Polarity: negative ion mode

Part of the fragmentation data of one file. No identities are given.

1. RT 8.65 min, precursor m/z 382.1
161.0;135, 162.0;29, 162.0;36, 210.0;61, 230.0;999
